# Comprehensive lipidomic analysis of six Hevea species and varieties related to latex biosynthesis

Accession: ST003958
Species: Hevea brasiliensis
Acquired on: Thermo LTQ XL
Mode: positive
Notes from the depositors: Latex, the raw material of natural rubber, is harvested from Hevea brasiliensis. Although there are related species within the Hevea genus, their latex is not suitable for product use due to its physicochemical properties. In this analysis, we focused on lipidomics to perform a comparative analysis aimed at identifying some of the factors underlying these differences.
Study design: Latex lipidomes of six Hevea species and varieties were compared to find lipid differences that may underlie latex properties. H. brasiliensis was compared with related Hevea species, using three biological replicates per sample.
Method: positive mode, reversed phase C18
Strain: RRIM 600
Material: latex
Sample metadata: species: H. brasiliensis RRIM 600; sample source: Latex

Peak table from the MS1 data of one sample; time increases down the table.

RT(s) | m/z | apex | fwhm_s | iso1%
2009 | 282.9 | 2.5e3 | 7 | -
2009 | 359.0 | 4.5e3 | 8 | -
2011 | 1106.6 | 3.8e3 | 31 | -
2014 | 299.1 | 5.1e3 | 13 | -
2014 | 225.0 | 1.9e3 | 4 | -
2014 | 221.1 | 3.2e3 | 11 | -
2016 | 503.1 | 3.8e3 | 12 | -
2016 | 282.9 | 3.1e3 | 21 | -
2016 | 227.2 | 1.4e3 | 8 | -
2019 | 223.1 | 1.6e3 | 4 | -
2021 | 341.1 | 3.4e3 | 10 | -
2022 | 219.2 | 1.9e3 | 5 | -
2024 | 1146.6 | 3.2e3 | 90 | -
2028 | 1129.9 | 5.5e3 | 40 | -
2030 | 429.1 | 3.1e3 | 8 | -
2032 | 503.1 | 2.8e3 | 11 | -
2035 | 223.1 | 2.4e3 | 13 | -
2038 | 221.1 | 4.1e3 | 36 | -
2039 | 341.1 | 4.7e3 | 17 | -
2039 | 282.9 | 2.4e3 | 3 | -
2039 | 281.1 | 1.9e3 | 6 | -
2039 | 1163.7 | 2.1e3 | 6 | -
2040 | 203.4 | 1.6e3 | 3 | -
2042 | 341.1 | 3.2e3 | 4 | -
2045 | 341.1 | 3.7e3 | 12 | -
2046 | 299.1 | 4.0e3 | 6 | -
2049 | 1163.6 | 1.7e3 | 3 | -
2053 | 359.0 | 5.0e3 | 22 | -
2055 | 503.1 | 4.4e3 | 27 | -
2055 | 223.1 | 2.0e3 | 6 | -
2058 | 429.1 | 5.0e3 | 36 | -
2061 | 341.1 | 3.8e3 | 3 | -
2062 | 401.1 | 2.0e3 | 6 | -
2063 | 299.1 | 4.0e3 | 17 | -
2067 | 221.1 | 3.2e3 | 10 | -
2067 | 299.0 | 3.2e3 | 4 | -
2074 | 221.1 | 3.6e3 | 14 | -
2076 | 341.1 | 3.3e3 | 7 | -
2076 | 1146.6 | 2.8e3 | 4 | -
2081 | 212.0 | 1.4e3 | 6 | -
2081 | 219.2 | 2.1e3 | 4 | -
2085 | 223.1 | 2.6e3 | 9 | -
2087 | 503.1 | 2.9e3 | 22 | -
2087 | 1146.6 | 2.3e3 | 10 | -
2094 | 341.1 | 3.2e3 | 6 | -
